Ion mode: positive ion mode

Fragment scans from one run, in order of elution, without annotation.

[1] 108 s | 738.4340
TALL (above 50% of base peak): 115.0920	136.0801	226.1228 | MEDIUM (15-50%): 119.0503	169.1386	198.1283	209.1037	246.1217	247.1199	249.1625	280.1566	344.1457	367.6956	389.1836	422.2244	463.2315	523.2622	526.2784	601.4117	628.3964	645.4337 | SHORT (below 15%): 191.0726	201.1295	202.0905	204.1150	208.1107	237.1276	327.1913	342.1801	441.2241	469.3894	474.2698	484.2763	522.2779	565.3366	620.3293

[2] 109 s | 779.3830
TALL (above 50% of base peak): 280.1501 | MEDIUM (15-50%): 308.1436 | SHORT (below 15%): 167.0650	281.1516	472.2370

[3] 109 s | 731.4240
TALL (above 50% of base peak): 84.0477	115.0907	136.0809	226.1237 | MEDIUM (15-50%): 86.0990	91.0571	96.0501	101.0751	102.0581	141.0739	198.1277	208.1076	231.1012	283.1420	360.1845	389.1811	523.2620	537.2974	654.7012	659.4324 | SHORT (below 15%): 116.0703	153.0701	153.1082	201.0874	213.0907	225.1248	229.1740	257.0985	261.1380	269.1606	275.1066	279.1522	298.1544	361.1978	570.2595	665.3895

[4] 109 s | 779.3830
TALL (above 50% of base peak): 280.1502 | MEDIUM (15-50%): 281.1542	308.1442 | SHORT (below 15%): 167.0652	186.1211	226.1245	309.1525

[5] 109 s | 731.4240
TALL (above 50% of base peak): 115.0896	136.0776	226.1254 | MEDIUM (15-50%): 70.0681	84.0474	91.0575	102.0587	153.1055	183.1564	198.1262	203.1064	204.1398	245.1357	249.1647	292.1324	344.1689	368.2086	512.1682	621.3211	641.4376	660.4435 | SHORT (below 15%): 86.1016	113.0739	141.1090	142.1062	208.1100	233.1386	237.1253	244.1383	296.1081	302.1297	500.1948	501.1989	563.5793	586.8436	588.8373

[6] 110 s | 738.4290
TALL (above 50% of base peak): 136.0761	226.1244 | MEDIUM (15-50%): 115.0901	124.1132	171.1154	174.0997	198.1247	202.0852	203.1027	209.0958	229.1142	231.0956	232.1066	247.1166	249.1651	260.1497	278.1488	280.1651	376.1589	389.1816	412.2291	440.6613	575.0323	620.3242	636.2961	645.4306	652.2933	674.4019 | SHORT (below 15%): 188.1124	337.1562	344.1614	371.1847	464.3520	523.2565	693.3385	705.3185

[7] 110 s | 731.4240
TALL (above 50% of base peak): 115.0926	136.0811	226.1180 | MEDIUM (15-50%): 84.0465	90.0542	91.0592	101.0770	102.0580	202.0915	249.1606	620.3342 | SHORT (below 15%): 86.1028	117.9049	119.0522	129.0666	137.0809	140.0763	148.0626	154.0873	208.1121	231.1032	257.1334	280.1360	288.1391	337.2270	344.1453	389.1942	412.2241	414.2440	477.3753	496.3655	510.2465	606.4347	647.3331	659.4518	709.3766

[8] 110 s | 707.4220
TALL (above 50% of base peak): 102.0590	115.0910 | MEDIUM (15-50%): 70.0696	84.0491	86.0998	153.1097	169.1018	198.1263	203.1036	226.1117	226.1270	244.1218	249.1645	254.2547	283.1579	294.1851	365.2025	486.3056	635.4098	651.5220	683.2241 | SHORT (below 15%): 116.0720	140.0762	169.1417	181.0975	201.0860	208.1114	231.1041	252.1504	255.1475	281.1314	356.2807	388.2556	451.3008	465.1986	551.3137

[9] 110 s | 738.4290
TALL (above 50% of base peak): 115.0902	136.0794	226.1191 | MEDIUM (15-50%): 70.0685	102.0564	169.1365	201.1247	203.1095	247.1116	249.1687	513.2037	620.3087 | SHORT (below 15%): 84.0465	101.0732	147.0744	153.0970	181.0997	190.1258	198.1268	264.1423	266.1188	290.1425	319.6822	333.2162	370.1971	370.2893	412.2441	507.2375	523.2652	540.2969	580.3457	603.3409	626.5647	645.4446	655.3045	722.5254

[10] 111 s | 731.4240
TALL (above 50% of base peak): 70.0685	115.0885	136.0812 | MEDIUM (15-50%): 84.0496	86.0987	102.0598	141.1081	226.1273	231.1050	249.1657	302.1407	614.3203	657.3170	659.4538 | SHORT (below 15%): 160.0729	201.0930	203.1091	208.1075	210.1222	213.0898	227.1258	243.1516	247.1013	247.1386	260.1464	272.1545	297.1580	315.1547	382.3078	431.1663	513.2136	578.2765	579.2673	588.2947	621.3150	652.3058

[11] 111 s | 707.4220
TALL (above 50% of base peak): 115.0901	226.1228 | MEDIUM (15-50%): 70.0678	86.1019	101.0747	102.0566	136.0816	151.0934	183.1544	297.1140	316.1572	365.0862	401.1669	445.2787	463.2915	492.2148	500.2130	534.3843	619.0065 | SHORT (below 15%): 84.0471	162.1014	172.1095	197.1407	198.1281	229.1641	231.1069	233.1363	239.0797	243.1191	294.1802	338.2589	344.7184	357.1411	431.1995	625.3757	643.4061

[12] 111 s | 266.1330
TALL (above 50% of base peak): 136.0662	140.0520	167.0648 | SHORT (below 15%): 119.0404	121.0352	132.8975	137.0666	167.0868	168.0682	185.0757	198.9447	249.1146

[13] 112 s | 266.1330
TALL (above 50% of base peak): 136.0656	167.0644 | MEDIUM (15-50%): 119.0367	140.0532 | SHORT (below 15%): 113.0453	137.0686	141.0530	168.0666	181.0840	185.0708

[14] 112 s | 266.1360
TALL (above 50% of base peak): 140.0527	167.0652 | MEDIUM (15-50%): 136.0637	185.0746 | SHORT (below 15%): 119.0366	137.0666	168.0699

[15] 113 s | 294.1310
TALL (above 50% of base peak): 167.0672 | MEDIUM (15-50%): 140.0571 | SHORT (below 15%): 88.0775	91.0569	96.9501	116.0554	118.1016	120.0854	130.0728	136.0701	146.0633	168.0638	200.9085	201.0524	205.0087	235.1902	242.0893	255.0968	259.8898	260.8847	266.1381	267.0879	268.1041

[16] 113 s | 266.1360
TALL (above 50% of base peak): 140.0526	167.0644 | MEDIUM (15-50%): 136.0647 | SHORT (below 15%): 119.0373	137.0679	141.0566	174.8977	185.0748

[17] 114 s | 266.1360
TALL (above 50% of base peak): 136.0662	167.0654 | MEDIUM (15-50%): 119.0404	140.0517	185.0774 | SHORT (below 15%): 94.0418	115.0561	137.0758	168.0631	195.0609

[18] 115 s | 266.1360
TALL (above 50% of base peak): 136.0648	167.0646 | MEDIUM (15-50%): 119.0402	140.0552 | SHORT (below 15%): 120.0871	141.0579	158.9916	180.9074	185.0747	219.1012

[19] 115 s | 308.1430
TALL (above 50% of base peak): 209.8779 | MEDIUM (15-50%): 210.8832	227.8883 | SHORT (below 15%): 167.0663	198.9332	207.8813	211.8743	228.8819	245.9034

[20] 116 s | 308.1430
TALL (above 50% of base peak): 209.8771 | MEDIUM (15-50%): 210.8825	227.8866 | SHORT (below 15%): 140.0488	167.0636	192.8759	211.8783	228.8942

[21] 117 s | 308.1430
TALL (above 50% of base peak): 209.8781 | MEDIUM (15-50%): 167.0652	210.8839	227.8905 | SHORT (below 15%): 185.0665	207.8796	211.8752	228.8922	245.8953	250.9035

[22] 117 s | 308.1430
TALL (above 50% of base peak): 209.8781 | MEDIUM (15-50%): 210.8808	227.8878 | SHORT (below 15%): 140.0501	167.0659	228.8915	250.9049

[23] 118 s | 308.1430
TALL (above 50% of base peak): 209.8779 | MEDIUM (15-50%): 210.8840	227.8892 | SHORT (below 15%): 167.0641	185.0788	207.8829	211.8796	250.9031

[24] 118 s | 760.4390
TALL (above 50% of base peak): 84.0464	102.0583	115.0888	136.0781	226.1229 | MEDIUM (15-50%): 70.0683	86.0980	129.0694	202.0955	203.1118	211.1204	229.1256	243.1105	249.1610	264.1350	265.1297	283.2938	334.1747	378.1835	389.1891	394.1575	407.2302	412.3080	508.4885	602.2622	758.3910 | SHORT (below 15%): 119.0525	124.1168	138.0555	144.0758	203.0981	231.1041	354.3282	361.1924	513.3511	687.3726

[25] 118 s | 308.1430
TALL (above 50% of base peak): 209.8779 | MEDIUM (15-50%): 210.8825	227.8909 | SHORT (below 15%): 167.0611	207.8808

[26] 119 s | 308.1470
TALL (above 50% of base peak): 209.8779 | MEDIUM (15-50%): 210.8813	227.8884 | SHORT (below 15%): 167.0642	228.8908	250.9060

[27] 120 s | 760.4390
TALL (above 50% of base peak): 115.0892	136.0763	226.1188 | MEDIUM (15-50%): 84.0474	86.0988	203.1085	344.1703 | SHORT (below 15%): 70.0688	91.0559	107.0537	135.0849	138.0778	181.1032	184.0800	193.0995	197.1229	204.1052	227.0953	227.1237	231.1123	249.1667	282.2864	300.7686	371.1793	412.3168	460.2765	463.3710	505.2726	507.2584	523.3138	603.5301	621.3160	626.3856	689.3585	689.4452	735.3712

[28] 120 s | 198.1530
TALL (above 50% of base peak): 138.9556 | MEDIUM (15-50%): 120.9397	156.9652 | SHORT (below 15%): 72.9414	78.0487	78.9874	88.9841	93.0726	101.0347	110.0750	111.0449	115.0595	120.9586	122.9542	128.0573	130.0600	139.0563	139.9461	140.9532	144.0847	147.0228	155.0855	169.0684	171.1662

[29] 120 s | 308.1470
TALL (above 50% of base peak): 209.8781 | MEDIUM (15-50%): 210.8837	227.8893 | SHORT (below 15%): 192.8714

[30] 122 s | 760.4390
TALL (above 50% of base peak): 135.0822 | MEDIUM (15-50%): 102.0542	107.0490	115.0898	136.0798	203.1077	203.2527	209.1286	213.0838	226.1181	245.1308	372.1662	388.2028	389.1810	666.3647	689.4058 | SHORT (below 15%): 70.0681	86.1057	121.1053	124.9976	227.1357	231.0994	246.1311	282.2912	344.1664	345.1936	349.1353	360.1976	363.2605	488.2435	519.2388	603.3027	635.3315	713.3609	748.4023	758.3732

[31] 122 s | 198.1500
TALL (above 50% of base peak): 138.9538 | MEDIUM (15-50%): 72.9408	78.9883	114.0438	117.9441	122.9515	128.0652	156.9618 | SHORT (below 15%): 63.0101	76.9365	78.9339	87.9457	93.0541	115.0592	116.9796	120.9429	120.9567	121.9421	127.0549	141.0737	142.9516	144.0784	156.0796	156.1052	156.9703	157.9706	174.0521

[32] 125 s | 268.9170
TALL (above 50% of base peak): 136.0653 | MEDIUM (15-50%): 119.0411	137.0745	198.9288 | SHORT (below 15%): 85.0315	86.0950	95.0665	124.0943	137.0487	155.0710	162.0722	167.0735	169.0875	180.9272	183.1474	185.0711	192.0728	198.9460	214.0950	240.0775	255.1075	256.1094

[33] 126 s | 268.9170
TALL (above 50% of base peak): 136.0648 | SHORT (below 15%): 77.0417	81.0727	85.1029	98.9680	117.0747	119.0335	120.0480	129.0019	129.0504	133.9165	136.8454	140.0517	155.0629	167.0651	173.1406	181.9187	195.0910	195.1557	198.0996	198.9270	210.9371	224.1258	244.0975	256.1055

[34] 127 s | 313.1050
TALL (above 50% of base peak): 144.0479 | MEDIUM (15-50%): 116.0532 | SHORT (below 15%): 145.0499	278.8923

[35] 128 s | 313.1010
TALL (above 50% of base peak): 144.0488 | MEDIUM (15-50%): 116.0532 | SHORT (below 15%): 88.0359	117.0585	145.0519	209.8743	227.8862	247.8938	258.1331

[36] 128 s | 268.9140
TALL (above 50% of base peak): 136.0653 | MEDIUM (15-50%): 119.0403 | SHORT (below 15%): 79.0605	116.0549	137.0697	173.0722	176.1312	177.1056	180.9173	182.0072	183.1522	241.1021	267.0952

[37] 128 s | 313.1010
TALL (above 50% of base peak): 144.0478 | SHORT (below 15%): 91.0576	116.0552	145.0515	209.8835	210.8854	211.8736	228.8580

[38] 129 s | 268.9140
TALL (above 50% of base peak): 136.0651 | MEDIUM (15-50%): 119.0385	136.0553 | SHORT (below 15%): 83.0667	87.9872	91.0544	108.0490	110.9900	137.0675	140.0497	148.1147	198.9375	216.9399

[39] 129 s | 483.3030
TALL (above 50% of base peak): 130.0689	156.0873	183.1014	225.1441	251.1584	370.2091 | MEDIUM (15-50%): 100.1128	141.0776	144.0865	155.0711	162.0274	168.0837	170.1907	193.0886	196.1188	198.1333	212.1295	223.1256	224.1342	262.1650	281.1968	281.2127	281.9391	282.2069	326.9674	370.9315	383.8289 | SHORT (below 15%): 129.0771	157.0976	169.0922	180.0849	184.1083	293.2028	308.9400	338.2295	371.2222

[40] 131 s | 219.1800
TALL (above 50% of base peak): 91.0592	105.0726	116.0623	119.0884	145.1048	203.1478 | MEDIUM (15-50%): 81.0750	95.0905	106.0806	115.0580	117.0741	121.1028	122.1061	128.0706	129.0746	130.0749	131.0982	132.0516	133.0953	133.1104	134.1075	144.0965	147.1196	153.0754	158.0761	161.1055	161.1410	174.1035	187.1185	219.1785 | SHORT (below 15%): 77.0412	92.0618	93.0727	103.0570	119.0531	147.0848
